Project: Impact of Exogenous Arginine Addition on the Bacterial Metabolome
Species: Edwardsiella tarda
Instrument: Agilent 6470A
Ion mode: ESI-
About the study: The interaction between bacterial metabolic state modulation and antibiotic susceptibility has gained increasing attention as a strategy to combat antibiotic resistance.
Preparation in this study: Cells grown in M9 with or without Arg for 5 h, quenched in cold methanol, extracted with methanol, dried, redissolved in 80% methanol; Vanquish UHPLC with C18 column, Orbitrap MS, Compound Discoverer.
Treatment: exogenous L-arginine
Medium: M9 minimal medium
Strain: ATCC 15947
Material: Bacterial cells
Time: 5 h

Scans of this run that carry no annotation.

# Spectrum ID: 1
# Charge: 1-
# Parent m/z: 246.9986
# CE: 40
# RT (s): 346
116.9946  16
119.0097  16
130.9915  26
140.9946  27
178.9917  85
179.0327  16
180.9894  15
186.9996  19
198.9990  35
206.9868  65
207.0069  20
226.9938  66
227.0144  16
247.0024  100
$$$$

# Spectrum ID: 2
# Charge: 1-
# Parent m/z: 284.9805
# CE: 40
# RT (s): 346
116.9945  44
128.9952  34
137.0005  38
154.9915  100
161.0008  36
178.9916  51
180.9902  41
181.0075  43
216.9890  77
220.9834  98
244.9819  88
264.9887  76
267.0181  38
268.9426  40
$$$$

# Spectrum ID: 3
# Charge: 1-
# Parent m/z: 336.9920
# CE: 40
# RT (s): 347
115.9194  44
116.9945  42
130.9436  29
139.0750  35
166.9918  52
183.0655  63
186.9977  17
204.9889  51
228.9898  18
232.9834  100
252.9897  59
272.9967  23
316.9883  24
336.9966  53
$$$$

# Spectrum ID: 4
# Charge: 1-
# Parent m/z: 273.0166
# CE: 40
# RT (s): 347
92.9947  3
116.9945  4
128.9944  6
149.0007  7
166.9918  4
169.0072  20
189.0134  7
204.9902  5
205.0476  100
212.9972  5
232.9817  10
233.0042  3
252.9857  6
255.1139  3
$$$$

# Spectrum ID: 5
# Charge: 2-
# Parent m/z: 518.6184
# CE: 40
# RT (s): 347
78.9578  25
96.9684  8
107.0350  5
134.0461  100
178.0181  3
179.0260  6
180.0340  11
211.0007  8
248.0971  37
346.0555  6
442.0783  4
518.6182  19
709.1928  5
903.1964  5
$$$$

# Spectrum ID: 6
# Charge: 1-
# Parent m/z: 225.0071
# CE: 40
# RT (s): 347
74.9893  8
92.9943  17
128.9947  10
140.9954  8
156.9893  17
157.0860  20
164.9964  7
176.9961  17
181.1223  7
184.9848  10
204.9894  79
208.9755  86
220.0135  7
225.0084  100
$$$$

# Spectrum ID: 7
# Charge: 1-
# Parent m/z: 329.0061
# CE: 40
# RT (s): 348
90.9323  100
99.9246  47
146.9226  71
161.0012  46
176.9966  75
181.0072  62
192.9282  61
204.9905  68
220.1150  88
224.9965  75
240.9891  78
245.0038  60
268.9813  92
288.9900  53
$$$$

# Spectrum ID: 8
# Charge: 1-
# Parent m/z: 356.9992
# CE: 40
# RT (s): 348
128.9951  14
130.0858  31
166.9921  14
200.9963  16
204.9886  24
212.0458  20
224.8602  15
232.9824  27
252.9899  20
255.0525  100
268.9837  18
272.9973  14
336.9936  17
357.0021  45
$$$$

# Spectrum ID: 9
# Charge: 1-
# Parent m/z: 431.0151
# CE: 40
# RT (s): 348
78.9576  100
190.9921  19
202.9920  17
218.9863  15
222.9987  23
238.9937  14
240.9897  13
243.0048  11
263.0133  9
266.9885  20
286.9945  9
307.0003  9
384.9313  9
431.0106  24
$$$$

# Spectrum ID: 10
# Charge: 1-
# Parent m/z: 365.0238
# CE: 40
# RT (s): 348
116.9948  37
128.9948  30
152.9952  35
166.9924  34
173.0013  42
194.9865  37
200.9964  75
216.9894  32
221.0029  100
232.9839  31
241.0096  41
260.9788  25
261.0153  46
280.9846  27
$$$$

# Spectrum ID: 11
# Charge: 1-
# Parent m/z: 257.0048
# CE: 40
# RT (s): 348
92.9944  25
102.9988  32
116.9274  46
140.9946  32
152.9958  45
173.0019  34
188.9963  40
193.0086  28
208.9764  39
216.9909  63
219.1333  24
225.0071  89
236.9976  47
257.0080  100
$$$$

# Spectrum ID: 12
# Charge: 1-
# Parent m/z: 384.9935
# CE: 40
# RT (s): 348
112.9844  100
128.9957  16
146.9865  11
173.0008  12
180.9717  13
185.1173  11
188.9961  10
190.9925  10
194.9870  11
216.9887  26
221.0038  11
232.9840  15
240.9880  10
248.9599  13
$$$$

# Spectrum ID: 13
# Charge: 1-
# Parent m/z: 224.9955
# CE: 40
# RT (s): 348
68.9943  6
74.9895  9
92.9944  10
128.9944  8
150.9874  7
154.9916  6
156.9894  11
157.0855  8
164.9960  6
176.9963  14
184.9851  10
204.9893  100
208.9757  93
219.8777  9
$$$$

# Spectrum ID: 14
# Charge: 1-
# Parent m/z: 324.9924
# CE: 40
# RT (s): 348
128.9957  49
170.9866  43
176.9960  33
192.9898  51
200.9955  31
216.9899  38
220.8552  52
220.9837  42
228.9890  37
240.9898  35
256.9838  33
264.9919  41
304.9889  43
324.9954  100
$$$$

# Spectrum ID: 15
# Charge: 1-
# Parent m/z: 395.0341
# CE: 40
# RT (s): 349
102.9476  43
146.9376  45
167.0106  38
178.9919  33
183.0061  38
187.0170  43
190.9280  49
202.9916  40
207.0230  30
219.0276  36
226.9929  29
227.2006  100
231.0067  39
250.9919  33
$$$$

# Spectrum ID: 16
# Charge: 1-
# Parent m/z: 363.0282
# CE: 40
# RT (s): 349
155.0104  54
175.0172  55
190.9921  85
195.0235  49
199.0002  55
218.9864  62
219.0075  58
238.9918  86
258.9998  58
270.9231  62
279.0067  44
302.9912  58
344.9420  100
346.9189  96
$$$$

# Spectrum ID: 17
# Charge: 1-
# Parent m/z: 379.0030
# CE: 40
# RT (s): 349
140.9949  18
146.9603  36
174.9553  100
178.9929  29
188.9964  15
190.9924  21
195.0063  15
206.9869  26
210.9991  17
215.0132  20
219.7665  40
242.9439  19
254.9891  27
274.9955  21
$$$$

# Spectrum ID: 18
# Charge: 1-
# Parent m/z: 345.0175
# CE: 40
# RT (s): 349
116.9275  57
173.0014  56
176.9961  53
181.0094  49
190.9920  49
197.0027  80
200.9964  81
219.2396  100
221.0029  92
228.9888  61
241.0103  51
256.9847  72
304.9862  56
324.9933  73
$$$$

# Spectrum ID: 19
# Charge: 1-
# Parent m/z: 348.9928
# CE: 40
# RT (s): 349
128.9951  59
140.9946  41
156.9896  48
161.0007  73
176.9960  78
178.9918  40
181.0072  73
197.0024  48
201.0146  39
204.9910  86
216.9897  62
224.9972  100
245.0057  57
329.0038  43
$$$$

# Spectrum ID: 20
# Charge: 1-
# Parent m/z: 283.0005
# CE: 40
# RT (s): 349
128.9945  20
154.9916  18
159.0052  16
166.9917  18
178.9916  18
179.0114  19
194.9865  36
214.9929  20
216.9889  17
222.9809  29
240.0774  83
242.9859  33
262.9926  38
283.0005  100
$$$$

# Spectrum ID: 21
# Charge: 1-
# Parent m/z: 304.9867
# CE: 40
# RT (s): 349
92.9944  32
140.9948  38
154.9915  96
161.0009  69
181.0072  82
192.9887  34
201.0139  52
216.9892  34
220.9834  100
240.9888  30
244.9809  30
264.9910  26
286.9720  48
304.9867  35
$$$$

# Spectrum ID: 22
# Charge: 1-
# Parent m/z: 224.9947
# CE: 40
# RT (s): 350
68.9944  6
74.9895  7
92.9944  8
128.9944  7
154.9916  7
156.9897  11
164.9963  6
176.9959  12
184.9857  5
185.0004  5
204.9891  100
208.9756  71
209.9767  4
220.9735  4
$$$$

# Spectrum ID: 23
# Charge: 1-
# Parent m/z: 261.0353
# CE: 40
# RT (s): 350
90.9322  14
99.9246  13
127.0754  7
128.9949  8
146.9223  8
167.0678  20
192.9895  8
193.0475  100
200.9962  11
220.9809  11
221.0054  12
240.9859  14
241.0106  8
261.0356  42
$$$$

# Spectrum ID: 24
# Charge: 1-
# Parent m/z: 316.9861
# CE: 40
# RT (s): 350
112.9844  100
116.9944  13
128.9948  11
164.9959  12
169.0076  15
180.9722  9
192.9911  12
212.9958  17
228.9883  11
232.9797  9
255.1134  12
256.9814  14
296.9969  13
316.9895  22
$$$$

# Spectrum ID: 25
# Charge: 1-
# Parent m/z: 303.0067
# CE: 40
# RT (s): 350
92.9944  6
166.9919  6
170.9864  11
178.9920  16
198.9985  13
214.9928  7
216.9890  8
219.0072  7
242.9853  7
262.9944  7
268.9430  24
282.9830  12
284.9741  100
285.9743  11
$$$$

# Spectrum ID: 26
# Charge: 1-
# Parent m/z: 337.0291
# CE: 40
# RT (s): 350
116.9945  42
152.9949  17
166.9917  50
173.0007  35
193.0076  37
204.9888  56
213.0151  29
218.8873  36
228.9886  23
232.9829  100
252.9896  44
256.9815  22
272.9980  19
337.0284  24
$$$$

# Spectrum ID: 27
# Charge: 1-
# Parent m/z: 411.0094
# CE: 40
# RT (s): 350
116.9952  20
128.9950  21
190.9928  41
202.9928  23
206.8969  33
214.1449  20
218.9869  50
219.1042  100
222.9994  32
238.9926  41
246.9805  23
266.9889  53
286.9962  35
411.0089  77
$$$$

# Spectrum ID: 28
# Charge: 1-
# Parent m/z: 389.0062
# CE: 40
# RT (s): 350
92.9943  24
178.9918  37
188.9969  28
200.9966  27
205.0097  23
216.9898  44
219.0044  59
219.0311  38
221.0020  25
224.9959  26
244.9846  37
264.9908  31
328.9848  24
389.0068  100
$$$$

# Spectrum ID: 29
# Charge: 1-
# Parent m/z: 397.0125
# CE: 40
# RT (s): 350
90.9323  70
125.0960  57
146.9221  50
178.9915  69
185.0020  51
192.9279  61
193.0467  89
212.9966  56
216.9889  56
233.0023  61
253.0093  53
261.0375  100
272.9794  53
329.0224  47
$$$$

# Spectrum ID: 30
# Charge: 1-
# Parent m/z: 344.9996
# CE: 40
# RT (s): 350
128.9950  23
176.9958  27
197.0023  33
200.9967  38
218.9867  23
219.0640  65
221.0037  44
228.9892  28
241.0091  34
256.9818  46
264.9917  26
284.9769  28
304.9871  26
344.9979  100
$$$$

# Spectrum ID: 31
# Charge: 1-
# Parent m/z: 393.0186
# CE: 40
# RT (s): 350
173.0011  47
180.9895  53
190.9928  54
200.9957  100
205.0084  72
216.9903  56
218.9866  56
219.0549  77
221.0029  68
224.7977  52
228.9894  63
248.9987  98
269.0043  79
373.0090  46
$$$$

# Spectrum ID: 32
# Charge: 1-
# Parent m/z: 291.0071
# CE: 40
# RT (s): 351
92.9946  6
116.9945  28
166.9916  69
182.9870  6
186.9980  100
202.9923  13
204.9886  9
207.0044  51
210.9820  6
223.0007  5
227.0117  17
230.9865  13
250.9949  14
271.0056  12
$$$$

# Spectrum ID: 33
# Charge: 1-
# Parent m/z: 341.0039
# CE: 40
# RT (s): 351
128.9946  9
166.9913  8
188.9958  13
204.9894  8
212.9957  9
216.9887  100
236.9952  68
252.9874  13
254.9867  7
257.0033  18
280.9851  9
300.9902  15
320.9890  9
341.0053  44
$$$$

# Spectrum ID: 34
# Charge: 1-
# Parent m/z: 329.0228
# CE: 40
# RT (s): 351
90.9321  57
146.9226  33
176.9959  31
181.0083  31
192.9289  40
193.0475  95
204.9906  37
216.9897  31
224.9952  34
240.9881  59
248.9971  35
261.0353  100
268.9852  37
329.0253  53
$$$$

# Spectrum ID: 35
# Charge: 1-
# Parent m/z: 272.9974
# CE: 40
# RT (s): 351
116.9944  22
128.9947  26
149.0007  37
166.9915  26
169.0073  100
185.0019  16
189.0139  32
204.9895  29
205.0476  30
212.9973  29
232.9843  69
233.0046  19
252.9907  33
253.0124  18
$$$$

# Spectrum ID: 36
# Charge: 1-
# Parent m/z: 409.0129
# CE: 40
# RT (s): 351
68.9945  51
78.9577  71
152.9946  51
173.0012  47
188.9954  56
190.9928  44
194.9880  48
200.9959  89
218.9870  61
219.9525  100
219.9787  59
221.0031  71
236.9973  52
256.9820  47
$$$$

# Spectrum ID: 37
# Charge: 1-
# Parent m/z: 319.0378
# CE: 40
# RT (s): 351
92.9944  16
116.9945  31
128.9947  31
166.9916  65
182.9867  10
186.9983  20
194.9867  87
202.9931  13
214.9930  100
232.9822  11
234.9995  50
255.0085  19
278.9832  14
298.9968  17
$$$$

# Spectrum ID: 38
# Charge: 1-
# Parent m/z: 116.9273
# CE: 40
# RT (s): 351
99.9246  18
100.9246  2
116.9277  100
$$$$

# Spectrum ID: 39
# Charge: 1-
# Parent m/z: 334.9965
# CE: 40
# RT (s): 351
92.9946  33
111.0050  31
116.9944  65
166.9913  48
182.9870  57
186.9979  55
190.9921  47
210.9779  32
211.0017  34
230.9877  41
231.0105  34
294.9839  37
314.9915  30
334.9934  100
$$$$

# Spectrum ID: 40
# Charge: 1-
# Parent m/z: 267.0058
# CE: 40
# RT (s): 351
68.9943  22
115.9195  24
116.9943  31
128.9950  21
136.9841  27
140.9945  48
151.0000  22
178.9920  100
182.9864  26
198.9990  31
206.9871  89
218.9858  24
226.9932  92
247.0014  79
$$$$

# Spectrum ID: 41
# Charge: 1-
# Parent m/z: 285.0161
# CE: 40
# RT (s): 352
116.9945  30
128.9946  27
140.9944  24
154.9912  35
161.0015  31
178.9917  78
181.0081  41
183.9121  25
216.9890  100
220.9840  40
224.9975  33
244.9815  88
264.9870  80
268.9426  95
$$$$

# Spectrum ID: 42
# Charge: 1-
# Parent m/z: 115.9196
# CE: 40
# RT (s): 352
99.9246  54
99.9449  1
100.9246  1
115.9197  100
$$$$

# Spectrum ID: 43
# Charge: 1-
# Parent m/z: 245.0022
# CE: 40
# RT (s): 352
68.9944  5
128.9948  6
131.0488  3
156.9898  3
176.9960  7
177.0546  5
178.9916  6
180.9885  100
197.0023  3
204.9891  30
216.9887  7
224.9960  16
227.1285  4
245.0049  11
$$$$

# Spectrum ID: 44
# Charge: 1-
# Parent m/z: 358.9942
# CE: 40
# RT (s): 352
74.9896  7
186.9977  6
210.9535  5
219.2354  9
230.9855  4
266.9611  6
268.9426  23
284.9747  10
315.1329  5
318.9812  5
338.9890  5
342.9613  48
343.9612  5
358.9919  100
$$$$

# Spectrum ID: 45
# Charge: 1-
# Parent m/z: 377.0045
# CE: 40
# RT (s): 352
185.0010  7
188.9955  7
198.0662  18
204.9895  9
209.0022  6
219.7660  13
233.0028  7
241.0726  100
268.9426  25
284.9739  56
342.9610  20
356.9976  8
358.9931  64
377.0023  15
$$$$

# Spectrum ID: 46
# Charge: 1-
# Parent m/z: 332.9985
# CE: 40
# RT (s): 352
116.9275  17
140.9947  32
161.0008  31
178.9918  20
181.0068  22
188.9962  67
206.9864  17
209.0024  65
216.9887  22
229.0091  52
249.0168  26
272.9794  17
312.9914  16
332.9953  100
$$$$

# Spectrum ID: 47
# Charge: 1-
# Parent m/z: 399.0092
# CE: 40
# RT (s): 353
78.9578  100
140.9945  56
178.9921  66
190.9914  79
206.9872  58
210.9985  97
220.8228  48
226.9932  47
228.9892  38
231.0056  64
247.0002  42
254.9849  65
274.9955  40
331.0420  85
$$$$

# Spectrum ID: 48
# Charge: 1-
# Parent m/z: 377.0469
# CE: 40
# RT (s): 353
198.0669  21
204.9902  4
219.7829  5
233.0026  5
240.9899  4
241.0727  100
242.0757  4
266.9633  4
268.9433  18
268.9841  4
284.9743  41
309.0598  8
342.9617  15
358.9933  43
$$$$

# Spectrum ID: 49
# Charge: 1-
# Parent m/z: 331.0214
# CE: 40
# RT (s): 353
128.9949  33
140.9945  41
178.9921  100
187.0002  40
194.9881  41
198.9988  37
202.9921  36
206.9869  74
207.0072  44
226.9933  58
243.0322  36
246.9971  49
290.9846  50
310.9933  44
$$$$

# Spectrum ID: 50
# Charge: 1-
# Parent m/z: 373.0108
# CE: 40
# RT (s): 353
68.9946  12
161.0015  15
178.9920  16
200.9963  18
218.9876  15
220.9745  24
221.0011  13
228.9893  73
248.9960  51
264.9903  17
269.0069  25
289.0113  12
312.9925  20
373.0127  100
$$$$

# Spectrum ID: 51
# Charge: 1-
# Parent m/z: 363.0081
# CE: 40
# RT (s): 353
115.9193  43
140.9949  30
155.0109  28
175.0175  30
190.9922  63
199.0006  31
218.9869  60
238.9908  57
239.0148  29
258.9992  39
270.9225  36
344.9429  30
346.9214  33
363.0063  100
$$$$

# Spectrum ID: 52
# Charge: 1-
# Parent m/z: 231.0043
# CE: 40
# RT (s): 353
92.9943  13
116.9945  75
140.9947  29
142.9921  18
147.0052  14
154.9915  15
162.9983  20
170.9866  32
182.9868  99
190.9922  100
202.9926  17
210.9809  66
210.9989  65
231.0064  50
$$$$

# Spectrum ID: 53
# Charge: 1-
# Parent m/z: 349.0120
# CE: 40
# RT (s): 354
116.9273  100
140.9946  31
161.0013  36
176.9961  47
178.9921  42
197.0026  32
204.9903  50
216.9885  46
224.9955  52
240.9902  39
244.9792  42
245.0079  31
268.9807  37
288.9908  36
$$$$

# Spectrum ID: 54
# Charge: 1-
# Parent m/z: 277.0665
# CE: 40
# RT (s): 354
140.9947  3
141.0910  11
162.9979  7
181.0839  8
183.0045  3
188.9965  5
192.9888  96
209.0790  100
212.9951  14
216.9896  10
228.9887  5
236.9993  6
256.9844  8
257.0122  3
$$$$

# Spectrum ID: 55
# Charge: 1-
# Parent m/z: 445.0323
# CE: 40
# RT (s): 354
197.0013  22
198.0660  20
217.0080  27
220.7742  43
233.0036  23
240.9899  22
241.0729  100
252.9880  17
260.9978  20
281.0074  15
284.9741  15
300.9872  15
358.9953  17
425.0228  15
$$$$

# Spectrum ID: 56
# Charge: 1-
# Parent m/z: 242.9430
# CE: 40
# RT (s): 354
92.9945  19
116.9945  40
118.9652  15
128.9948  31
130.9914  21
146.9600  78
154.9921  21
166.9917  19
174.9552  100
182.9871  36
194.9870  37
202.9931  35
222.9812  24
223.0003  27
$$$$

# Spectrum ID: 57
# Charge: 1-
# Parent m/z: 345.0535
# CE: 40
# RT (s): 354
181.0837  8
192.9897  8
197.0018  7
200.9980  10
209.0787  100
220.7796  9
221.0030  13
228.9889  6
241.0085  6
256.9843  8
277.0662  38
284.9794  9
304.9808  9
324.9866  10
$$$$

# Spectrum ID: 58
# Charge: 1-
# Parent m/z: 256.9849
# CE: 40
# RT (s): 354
92.9945  29
116.9272  22
140.9947  18
142.9915  24
170.9865  36
188.9963  25
190.9922  13
192.9888  61
193.0085  13
196.9847  14
208.9827  15
216.9892  100
236.9982  46
256.9833  46
$$$$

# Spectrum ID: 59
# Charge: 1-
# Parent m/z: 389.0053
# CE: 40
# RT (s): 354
128.9955  26
152.9955  34
173.0021  27
178.9913  37
216.9892  50
220.7988  23
220.8262  35
221.0035  24
241.0726  42
244.9839  43
252.9900  27
264.9864  54
284.9958  29
389.0099  100
$$$$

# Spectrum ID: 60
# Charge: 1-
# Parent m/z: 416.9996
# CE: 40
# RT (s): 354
68.9945  40
116.9271  87
178.9913  67
209.0786  40
216.9885  81
228.9889  99
233.0033  39
244.9828  56
248.9958  78
252.9884  45
272.9774  45
292.9870  71
396.9933  47
417.0034  100
$$$$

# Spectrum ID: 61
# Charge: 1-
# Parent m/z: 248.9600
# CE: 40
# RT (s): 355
112.9843  100
116.9944  36
140.9947  9
154.9914  22
161.0011  9
164.9960  13
178.9920  9
182.9865  24
185.0023  7
188.9965  15
209.0029  13
220.9831  14
228.9884  46
229.0100  8
$$$$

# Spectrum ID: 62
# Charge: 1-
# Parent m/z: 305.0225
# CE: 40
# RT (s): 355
140.9945  37
154.9915  100
161.0008  59
178.9915  51
181.0073  92
192.9892  31
201.0140  53
216.9896  59
220.9832  92
221.0211  29
240.9887  33
244.9810  60
264.9865  58
305.0235  31
$$$$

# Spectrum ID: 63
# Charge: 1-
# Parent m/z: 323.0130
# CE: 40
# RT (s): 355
128.9945  11
178.9916  100
198.9981  100
214.9921  13
216.9892  17
219.0045  71
239.0122  37
242.9867  16
262.9948  24
282.9808  15
283.0040  13
302.9897  11
303.0143  12
323.0128  37
$$$$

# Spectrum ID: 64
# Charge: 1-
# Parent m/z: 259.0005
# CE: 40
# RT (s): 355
102.9475  16
150.9996  17
154.9916  100
170.9863  14
174.9978  80
178.9921  33
190.9917  52
192.9889  33
195.0042  39
198.9993  29
210.9987  15
218.9868  58
238.9931  63
259.0016  74
$$$$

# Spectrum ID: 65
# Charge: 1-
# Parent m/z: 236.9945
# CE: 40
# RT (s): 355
92.9944  9
104.9942  5
128.9945  5
133.0257  6
142.9912  16
152.9954  5
166.9913  6
170.9866  15
176.9961  10
188.9961  6
197.0029  13
208.9839  8
216.9888  100
236.9981  65
$$$$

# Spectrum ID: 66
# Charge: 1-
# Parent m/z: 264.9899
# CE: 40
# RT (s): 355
116.9946  15
128.9946  18
156.9900  11
176.9959  20
178.9917  44
181.0080  9
194.9870  10
197.0027  11
204.9911  21
216.9888  78
224.9966  30
244.9843  74
245.0053  20
264.9861  100
$$$$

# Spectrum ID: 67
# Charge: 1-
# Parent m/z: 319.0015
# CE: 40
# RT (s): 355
116.9943  32
128.9947  29
164.9958  15
166.9917  62
186.9980  24
194.9867  70
202.9918  14
214.9930  100
232.9834  17
234.9998  46
238.9928  15
250.9905  21
278.9887  20
298.9977  22
$$$$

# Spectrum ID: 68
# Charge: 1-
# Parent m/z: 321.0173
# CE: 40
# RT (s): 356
92.9945  66
102.9988  50
116.9272  66
128.9951  51
166.9919  41
176.9957  53
197.0025  65
204.9896  38
216.9889  100
236.9935  58
240.9893  52
252.9877  53
280.9858  71
300.9857  59
$$$$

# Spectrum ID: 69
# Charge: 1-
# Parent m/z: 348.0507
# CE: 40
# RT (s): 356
103.9191  47
116.9277  21
171.1015  53
178.9920  20
181.0081  20
204.9910  21
216.9893  23
229.0528  66
240.9893  21
244.9839  20
259.0635  37
272.0351  100
303.0550  29
348.0535  42
$$$$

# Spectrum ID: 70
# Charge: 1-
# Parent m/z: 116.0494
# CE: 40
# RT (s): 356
99.9043  1
99.9246  72
100.9247  2
116.0494  100
$$$$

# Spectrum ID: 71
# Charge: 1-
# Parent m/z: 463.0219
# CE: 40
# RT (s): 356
78.9578  3
110.9841  2
185.0211  3
220.1545  1
295.1837  1
295.2641  100
296.2683  1
$$$$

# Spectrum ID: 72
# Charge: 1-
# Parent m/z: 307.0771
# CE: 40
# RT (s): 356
92.9943  36
112.9843  62
116.9945  37
128.9957  56
152.9957  48
154.9917  52
171.1015  100
182.9869  36
190.9925  41
218.9865  45
238.9930  37
239.0900  65
266.9859  72
286.9919  53
$$$$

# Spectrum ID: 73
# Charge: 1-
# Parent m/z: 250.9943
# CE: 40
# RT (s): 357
116.9945  48
121.0282  28
140.9945  35
166.9900  16
182.9847  48
183.0037  16
190.9919  100
202.9924  33
210.9791  36
210.9966  79
219.2735  20
222.9931  32
230.9853  67
231.0036  52
$$$$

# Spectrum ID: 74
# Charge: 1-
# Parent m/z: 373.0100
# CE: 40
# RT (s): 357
178.9917  15
198.9980  9
200.9956  8
216.9888  9
228.9888  100
248.9956  70
266.9862  8
269.0025  39
289.0097  19
292.9854  11
312.9878  11
332.9974  8
352.9946  11
373.0108  41
$$$$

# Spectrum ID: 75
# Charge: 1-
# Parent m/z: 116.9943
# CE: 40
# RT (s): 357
99.9246  100
100.9247  11
116.9943  9
$$$$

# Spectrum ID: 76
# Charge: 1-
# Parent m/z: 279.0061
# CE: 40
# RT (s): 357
92.9945  16
94.9937  63
103.9192  15
116.9944  17
140.9946  16
190.9922  64
210.9987  36
218.8347  19
218.9865  66
230.9866  16
231.0100  19
238.9935  100
259.0022  71
279.0085  71
$$$$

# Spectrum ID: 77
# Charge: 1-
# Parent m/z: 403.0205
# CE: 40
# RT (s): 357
92.9945  42
115.9196  30
130.9431  27
152.9953  29
190.9923  60
209.0791  70
210.9991  36
218.9869  44
238.9909  59
254.9871  35
259.0001  46
267.2328  34
279.0070  37
403.0156  100
$$$$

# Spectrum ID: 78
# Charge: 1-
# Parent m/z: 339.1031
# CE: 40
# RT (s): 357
92.9944  50
112.9845  100
116.9949  48
128.9950  45
166.9915  60
171.1019  79
194.9872  61
202.9920  45
214.9928  76
234.9994  49
239.0897  91
250.9939  49
278.9834  53
298.9955  45
$$$$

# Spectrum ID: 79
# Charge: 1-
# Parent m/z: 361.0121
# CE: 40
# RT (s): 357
140.9942  44
173.0012  51
178.9920  59
188.9957  61
193.0076  69
209.0021  44
216.9905  73
252.9884  87
257.0044  58
280.9859  57
300.9864  100
320.9937  61
340.9855  91
344.9603  86
$$$$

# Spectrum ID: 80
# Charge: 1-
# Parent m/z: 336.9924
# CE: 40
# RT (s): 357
116.9945  36
152.9949  19
166.9915  45
173.0011  49
193.0076  56
204.9887  45
213.0144  52
228.9884  19
232.9834  100
233.0219  19
252.9896  49
256.9800  22
276.9849  20
316.9875  24
$$$$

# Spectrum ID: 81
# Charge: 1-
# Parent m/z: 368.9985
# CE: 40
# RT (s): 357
166.9915  16
178.9917  65
185.0014  28
194.9869  25
205.0079  36
216.9886  100
225.0153  22
244.9832  84
245.0235  20
264.9900  88
284.9970  46
305.0026  16
328.9879  16
348.9912  16
$$$$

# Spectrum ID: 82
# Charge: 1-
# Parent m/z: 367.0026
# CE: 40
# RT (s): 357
128.9948  30
166.9917  42
178.9918  67
194.9868  47
198.9987  48
199.1332  65
202.9922  42
214.9920  42
216.9887  46
219.0061  39
223.0022  37
242.9864  32
306.9841  33
366.9978  100
$$$$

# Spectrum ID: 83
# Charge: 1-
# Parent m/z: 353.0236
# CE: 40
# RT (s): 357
102.9474  88
128.9955  58
140.9952  47
146.9373  73
178.9918  52
188.9957  64
204.9892  44
209.0040  53
228.9875  87
229.0099  44
248.9951  78
264.9883  54
284.9717  61
353.0191  100
$$$$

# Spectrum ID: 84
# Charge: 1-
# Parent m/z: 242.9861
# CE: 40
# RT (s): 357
92.9945  10
116.9943  10
118.9649  6
128.9946  8
130.9914  5
146.9599  28
166.9916  7
174.9552  34
182.9859  9
194.9870  14
202.9925  15
222.9769  11
222.9985  9
242.9851  100
$$$$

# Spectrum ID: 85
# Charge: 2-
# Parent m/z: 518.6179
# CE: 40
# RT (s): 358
78.9578  21
96.9685  7
107.0353  5
134.0460  100
179.0258  3
180.0339  6
211.0009  8
222.1512  3
248.0972  21
328.0439  3
346.0552  4
518.6168  16
709.1960  4
903.1954  3
$$$$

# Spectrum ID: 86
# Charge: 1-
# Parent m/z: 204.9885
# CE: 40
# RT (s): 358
68.9945  11
92.9945  3
116.9944  14
128.9946  2
137.0014  4
137.0232  3
144.9894  5
154.9917  7
156.9899  3
164.9958  19
176.9953  2
184.9847  2
185.0019  12
204.9890  100
$$$$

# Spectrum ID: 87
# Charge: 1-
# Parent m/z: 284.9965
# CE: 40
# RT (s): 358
92.9946  14
128.9946  18
136.9845  16
161.0009  20
178.9915  64
181.0076  21
194.9872  15
204.9905  13
216.9888  100
217.8691  15
224.9973  21
244.9823  100
264.9882  79
268.9427  34
$$$$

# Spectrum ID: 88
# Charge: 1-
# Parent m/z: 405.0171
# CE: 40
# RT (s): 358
92.9944  17
190.9917  22
212.9969  18
216.9878  19
219.1228  69
240.9884  100
252.9890  22
254.9866  23
260.9967  57
281.0048  47
296.9977  16
344.9952  19
385.0049  24
405.0131  77
$$$$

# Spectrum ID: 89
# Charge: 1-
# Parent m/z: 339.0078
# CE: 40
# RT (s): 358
92.9945  27
112.9846  26
116.9945  25
128.9955  24
166.9920  40
186.9981  30
194.9866  34
202.9921  23
214.9927  52
218.8670  25
278.9840  29
298.9952  35
319.0033  27
339.0081  100
$$$$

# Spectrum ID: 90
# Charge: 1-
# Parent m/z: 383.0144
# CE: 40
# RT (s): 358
190.9917  68
197.1178  20
210.9989  35
215.1280  30
218.9867  76
228.9894  14
231.0061  23
238.9926  100
258.9993  69
279.0079  54
299.0125  20
302.9896  15
322.9948  15
363.0059  17
$$$$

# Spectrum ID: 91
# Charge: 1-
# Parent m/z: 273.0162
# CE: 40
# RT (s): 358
92.9945  22
116.9944  35
128.9944  20
142.9917  21
149.0010  23
166.9915  40
169.0072  50
185.0016  26
189.0140  32
204.9896  49
212.9974  34
232.9842  100
233.0043  28
252.9868  69
$$$$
